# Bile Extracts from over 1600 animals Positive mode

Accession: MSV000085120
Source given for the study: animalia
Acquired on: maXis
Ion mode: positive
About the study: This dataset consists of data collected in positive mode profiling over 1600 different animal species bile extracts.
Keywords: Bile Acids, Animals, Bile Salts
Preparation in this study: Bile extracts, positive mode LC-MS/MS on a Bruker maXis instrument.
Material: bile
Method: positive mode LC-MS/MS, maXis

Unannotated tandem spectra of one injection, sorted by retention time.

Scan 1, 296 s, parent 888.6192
412.283/1000,
426.298/993,
430.294/561,
337.252/498,
444.309/476,
466.314/373,
427.301/292,
413.286/278,
448.304/206,
480.331/193,
462.319/169,
445.314/168,
431.297/147,
338.254/143

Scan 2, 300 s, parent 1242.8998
426.320/1000,
373.272/616,
817.582/604,
818.588/319,
427.324/264,
355.261/223,
431.275/221,
374.276/157,
839.564/139,
834.609/99,
391.283/96,
819.593/86,
799.574/74,
356.266/62

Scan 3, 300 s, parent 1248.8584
431.275/1000,
839.565/552,
840.568/305,
432.279/253,
426.319/172,
373.272/160,
427.324/148,
818.586/110,
374.276/102,
841.573/88,
355.263/77,
819.588/72,
449.287/61,
817.586/54

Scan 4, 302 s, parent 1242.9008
426.319/1000,
373.272/809,
433.318/306,
432.307/280,
414.301/268,
355.258/246,
427.321/226,
817.581/226,
374.274/192,
343.263/176,
818.583/167,
450.323/162,
415.296/146,
361.275/113

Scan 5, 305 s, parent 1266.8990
450.319/1000,
414.298/330,
432.309/314,
451.322/286,
373.272/114,
415.303/96,
433.312/96,
858.610/78,
448.305/70,
452.326/52,
355.262/51,
859.616/48,
817.585/36,
430.294/34

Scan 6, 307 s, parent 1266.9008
450.320/1000,
414.300/425,
432.310/319,
451.325/303,
433.315/115,
415.301/113,
452.330/46,
858.615/39

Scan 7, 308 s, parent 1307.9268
450.320/1000,
414.298/329,
432.309/314,
451.323/284,
899.636/102,
415.302/94,
433.313/90,
900.639/60,
452.327/47

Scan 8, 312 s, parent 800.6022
356.293/1000,
357.295/240,
355.262/231,
374.302/131,
339.267/121,
392.313/103,
373.273/95,
414.300/73,
321.259/43,
340.268/42,
358.300/41,
337.251/40,
375.305/32

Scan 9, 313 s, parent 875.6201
413.301/1000,
414.301/741,
431.312/681,
355.261/464,
412.282/459,
432.314/361,
373.272/301,
430.293/275,
450.320/242,
415.304/190,
428.312/154,
356.273/139,
466.309/127,
337.252/123

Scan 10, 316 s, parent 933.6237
414.299/1000,
415.302/285,
432.309/209,
450.318/137,
466.300/127,
412.284/125,
486.319/104,
339.266/79,
428.314/69,
430.296/63,
433.312/62,
472.304/62,
464.282/55,
416.308/43

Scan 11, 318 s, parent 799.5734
355.261/1000,
373.272/453,
356.264/243,
374.276/122,
391.282/88,
337.252/79,
357.274/64,
245.153/32

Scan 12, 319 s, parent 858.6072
414.298/1000,
415.302/294,
432.309/222,
450.320/140,
403.282/102,
412.283/92,
339.267/90,
367.262/78,
433.311/62,
416.305/47,
430.293/41,
385.270/40,
451.323/39,
335.235/39

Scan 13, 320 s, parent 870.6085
414.298/1000,
415.302/285,
412.283/210,
432.309/186,
370.308/118,
339.267/118,
430.294/111,
450.319/100,
466.302/93,
428.314/70,
337.251/66,
355.261/52,
433.310/47,
373.272/47

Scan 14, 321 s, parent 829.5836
355.261/1000,
370.308/938,
373.271/715,
421.291/527,
353.247/454,
385.271/400,
367.262/347,
443.277/346,
403.282/339,
391.282/291,
335.236/270,
371.309/262,
388.319/239,
356.266/237

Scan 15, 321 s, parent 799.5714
373.271/1000,
355.261/745,
391.282/694,
370.308/516,
309.256/339,
413.264/308,
374.275/249,
356.264/193,
371.311/190,
392.285/187,
337.251/141,
388.318/111,
406.328/106,
310.260/85

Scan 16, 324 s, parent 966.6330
414.298/1000,
432.309/287,
415.303/277,
450.319/219,
462.265/123,
464.283/118,
412.285/92,
463.278/92,
433.314/80,
339.267/66,
451.323/58,
337.252/50,
430.294/42,
416.308/41

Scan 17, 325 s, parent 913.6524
414.298/1000,
412.284/409,
415.302/277,
430.294/218,
432.309/200,
450.321/154,
339.266/106,
428.314/105,
413.288/96,
337.250/86,
448.305/79,
433.312/75,
466.311/73,
431.302/65

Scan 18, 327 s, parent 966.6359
414.298/1000,
415.304/297,
432.309/294,
462.265/209,
450.320/194,
412.283/154,
463.274/136,
464.279/126,
337.251/92,
430.296/91,
184.073/88,
481.292/84,
339.264/78,
433.311/68

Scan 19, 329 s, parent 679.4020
351.194/1000,
303.228/287,
352.197/197,
353.196/75,
304.230/50,
333.185/32

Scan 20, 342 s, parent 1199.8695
415.279/1000,
416.283/273,
807.572/182,
433.291/168,
808.577/102,
373.271/89,
357.276/80,
374.276/79,
355.260/53,
356.266/45,
358.280/42,
417.287/39,
434.295/39,
375.283/32

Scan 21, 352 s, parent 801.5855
355.262/1000,
373.273/437,
357.275/350,
356.265/258,
374.275/123,
358.279/111,
337.252/78,
379.229/54,
354.273/54,
339.269/48,
414.298/32

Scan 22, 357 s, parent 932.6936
496.337/1000,
184.072/657,
497.341/245,
104.107/151,
522.352/136,
478.325/55,
498.345/52,
185.077/48,
546.352/41,
523.355/40,
464.284/32,
520.339/31

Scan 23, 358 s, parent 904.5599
462.265/1000,
463.268/299,
337.251/242,
184.073/107,
464.268/85,
868.541/65,
338.255/56,
496.337/50,
480.276/49,
319.240/47,
869.539/32

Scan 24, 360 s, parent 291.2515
121.089/1000,
289.269/590,
176.149/431,
274.251/416,
134.092/358,
135.103/337,
107.077/326,
95.088/310,
149.130/280,
109.104/268,
131.085/257,
97.061/241,
122.094/234,
148.118/234

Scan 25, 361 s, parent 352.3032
350.269/1000,
133.084/705,
126.021/653,
195.119/522,
145.103/250,
107.083/243,
185.129/235,
183.112/233,
177.115/226,
105.066/198,
131.084/186,
119.084/179,
336.327/179,
159.118/176

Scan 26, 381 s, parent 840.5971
414.298/1000,
412.282/599,
415.302/295,
337.250/269,
430.294/226,
355.263/213,
413.285/190,
432.308/127,
339.268/120,
357.277/97,
373.273/97,
319.241/88,
431.290/74,
356.267/60

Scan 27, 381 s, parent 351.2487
351.248/1000,
115.088/35,
105.071/25,
147.117/16,
195.123/14,
145.096/13,
227.204/13,
133.087/12,
308.260/12,
320.306/12,
349.325/11,
336.189/11,
349.231/11,
159.115/10

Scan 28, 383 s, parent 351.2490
351.249/1000,
115.085/109,
227.205/44,
105.072/44,
121.099/43,
182.097/41,
235.150/38,
199.147/37,
349.222/36,
135.104/29,
349.334/28,
107.090/27,
133.065/26,
131.083/26

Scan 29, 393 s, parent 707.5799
371.292/1000,
372.295/308,
355.262/221,
184.072/171,
370.271/151,
339.264/109,
215.179/90,
369.314/87,
235.169/70,
209.153/61,
407.288/58,
360.250/55,
189.165/53,
373.283/53

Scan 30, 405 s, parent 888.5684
464.282/1000,
465.285/290,
462.266/290,
337.250/96,
466.290/93,
339.268/79,
463.272/75,
355.261/42,
412.280/41,
353.249/39,
126.024/37,
340.270/37,
501.358/34
